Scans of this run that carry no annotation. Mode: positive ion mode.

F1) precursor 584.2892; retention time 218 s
strong (>30%): 584.291 524.271 353.178 343.169
medium (5-30%): 570.313 526.271 525.268 495.240 468.311 468.176 426.301 364.135 346.203 344.163 273.228 225.140 211.122 161.130

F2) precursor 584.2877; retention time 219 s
strong (>30%): 584.290 524.263 343.166
medium (5-30%): 570.315 558.014 555.210 525.279 486.321 426.297 406.211 353.174 269.298 255.209 179.068 164.071 161.131 147.111 100.038

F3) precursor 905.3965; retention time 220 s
strong (>30%): 905.396
medium (5-30%): 903.376 856.537 855.521 598.224
weak (<5%): 890.365 862.386 703.923 605.429 603.163 597.227 527.207 512.678 471.556 458.927 271.217 161.071 136.929

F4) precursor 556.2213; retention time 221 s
strong (>30%): 556.219 303.169 259.108 180.101 156.010
medium (5-30%): 514.198 432.147 431.137 389.125 368.167 367.172 324.170 277.140 276.134 261.119 260.111 234.122 217.103

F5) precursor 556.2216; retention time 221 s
strong (>30%): 556.221 303.171 180.103
medium (5-30%): 432.140 431.138 415.141 389.130 384.197 367.169 304.174 276.134 261.120 260.113 259.108 244.084 181.103 156.010 124.074

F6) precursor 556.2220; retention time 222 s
strong (>30%): 303.172 180.102
medium (5-30%): 556.223 515.203 514.209 431.140 389.120 324.173 304.176 275.128 274.119 259.106 234.124 231.110 181.105 156.008 124.077
weak (<5%): 276.131

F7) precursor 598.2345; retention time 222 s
strong (>30%): 598.240 473.145 303.171 259.105 180.099
medium (5-30%): 556.228 432.139 431.143 367.167 304.167 275.121 274.120 260.110 242.104 230.127 199.083 198.017 124.075

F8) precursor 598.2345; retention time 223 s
strong (>30%): 598.232 303.169 259.108 180.101
medium (5-30%): 595.337 556.220 473.155 367.164 345.167 304.168 276.122 261.118 260.118 230.135 217.100 214.086 199.084 199.031

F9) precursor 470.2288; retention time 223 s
strong (>30%): 346.156 345.146
medium (5-30%): 468.315 424.085 399.108 357.259 347.110 344.176 343.121 328.138 285.160 282.135 276.184 251.169 197.118 191.014 163.005 129.069

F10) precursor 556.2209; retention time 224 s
strong (>30%): 556.222 431.136 156.010
medium (5-30%): 514.214 432.138 389.132 384.186 368.171 367.166 303.172 276.130 275.127 274.119 261.121 260.111 259.105 232.106 180.104

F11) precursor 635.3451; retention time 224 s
strong (>30%): 635.338 589.301 465.228 464.220 387.191 358.147 283.146
medium (5-30%): 633.310 590.310 577.120 570.172 511.263 510.261 466.244 406.213 388.197 357.143 299.136

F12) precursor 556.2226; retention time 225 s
strong (>30%): 556.222 431.136 259.108
medium (5-30%): 514.214 432.150 390.124 389.135 384.201 367.164 324.167 301.151 276.129 275.126 261.120 260.113 217.099 213.103 156.012

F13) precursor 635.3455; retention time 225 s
strong (>30%): 635.351 589.303 465.226 464.213 387.190 358.154
medium (5-30%): 590.293 511.268 510.263 466.228 388.192 387.152 359.155 357.147 347.193 346.196 297.122 269.130

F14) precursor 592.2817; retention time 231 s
strong (>30%): 343.165
medium (5-30%): 466.236 344.170
weak (<5%): 533.278 532.271 468.253 467.237 345.171 283.147 255.210 225.137 211.124 180.100 164.070

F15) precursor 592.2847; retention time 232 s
strong (>30%): 343.166
medium (5-30%): 532.269 466.237 344.168 211.125
weak (<5%): 533.276 514.265 467.239 345.169 283.143 269.129 265.132 255.209 225.138 180.102 164.070 136.076

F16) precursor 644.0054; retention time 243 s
strong (>30%): 644.009
medium (5-30%): 625.254 585.711 572.361 566.189 522.695 516.226 509.609 508.199 456.934 431.187 395.181 371.204 329.199 312.196 303.128 266.151 249.075

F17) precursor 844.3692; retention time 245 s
strong (>30%): 844.374 578.204
medium (5-30%): 749.633 719.291 703.294 589.295 580.210 579.202 547.241 531.228 489.228 425.176 424.192 407.186 406.178 389.182 388.168 362.137

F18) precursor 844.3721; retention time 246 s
strong (>30%): 844.368 406.180
medium (5-30%): 797.074 793.341 719.287 703.294 579.213 578.209 567.136 530.247 424.181 422.176 395.180 388.178 388.152 195.088 181.098 177.171

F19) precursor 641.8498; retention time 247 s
strong (>30%): 639.302 638.232 621.305 602.018 581.879 518.259 498.209 451.179 446.241 411.150 399.215 361.817 284.155 258.152 226.158 217.121 177.111 162.094

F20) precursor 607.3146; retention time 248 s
strong (>30%): 607.306 301.156 291.171 166.086
medium (5-30%): 605.299 587.292 482.232 481.217 480.224 359.160 357.143 303.173 302.154 299.138 292.173 291.143 273.159 148.074

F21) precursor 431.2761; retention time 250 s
strong (>30%): 431.278
medium (5-30%): 415.331 414.342 411.221 161.133
weak (<5%): 429.218 414.268 412.325 410.763 401.760 393.208 356.233 355.270 354.150 281.067 245.141 131.094 93.068

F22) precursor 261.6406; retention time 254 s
strong (>30%): 250.136 241.129 223.116
medium (5-30%): 259.137 232.119 221.998 220.091 214.114 211.061 200.104 190.095 174.105 169.097 159.122 159.076 138.988 135.117 123.009

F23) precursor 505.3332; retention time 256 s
strong (>30%): 505.335
weak (<5%): 481.251 455.128 429.518 419.287 415.226 391.177 376.029 361.086 343.107 308.343 219.129 210.124 192.189 177.112 131.165 102.069 89.058

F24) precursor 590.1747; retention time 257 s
strong (>30%): 343.166
medium (5-30%): 467.241 466.232 465.226 464.218 348.211 346.192 344.171 333.183 332.171 211.123 177.111 166.094 133.086 124.080 89.060
weak (<5%): 254.144 102.064

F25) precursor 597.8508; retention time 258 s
strong (>30%): 177.110 133.085 89.057 80.055
medium (5-30%): 265.166 235.794 221.138 210.110 188.102 168.105 166.087 155.097 146.095 144.079 131.072 124.078 102.068 87.044

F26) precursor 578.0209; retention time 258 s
strong (>30%): 177.112 146.094 133.085 124.080 102.068 89.059 80.056
medium (5-30%): 254.146 235.796 221.137 210.118 178.112 166.091 155.100 137.063 131.072 117.091 111.074

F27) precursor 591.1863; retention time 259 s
strong (>30%): 589.301 343.166
medium (5-30%): 467.244 466.235 465.226 464.220 346.193 344.169 333.183 243.150 221.140 177.111 168.108 133.087 124.082 102.066 89.060 80.055

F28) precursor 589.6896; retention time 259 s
strong (>30%): 343.166 133.086
medium (5-30%): 467.237 466.234 465.222 464.221 421.237 348.208 346.198 344.168 333.189 211.127 177.112 164.068 146.095 124.078 89.060 80.055

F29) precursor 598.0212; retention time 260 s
strong (>30%): 177.111 146.095 133.084 124.079 102.068 89.059 80.055
medium (5-30%): 596.296 358.800 334.856 299.133 262.130 254.138 190.117 168.107 166.085 134.089 90.066

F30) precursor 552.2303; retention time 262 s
strong (>30%): 530.219 529.213 511.202 413.236 395.228
medium (5-30%): 552.227 533.208 531.209 512.203 494.195 493.193 449.255 431.245 414.240 177.113 133.085 124.082 89.059

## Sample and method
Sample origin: Homo sapiens
Instrument: impact
Sample: material: feces; method: C18 reverse phase, ESI positive, Maxis Impact HD; extract: ethanol-water (9:1); clinical group: healthy; time: day 6
Project: Malawi Legume Study
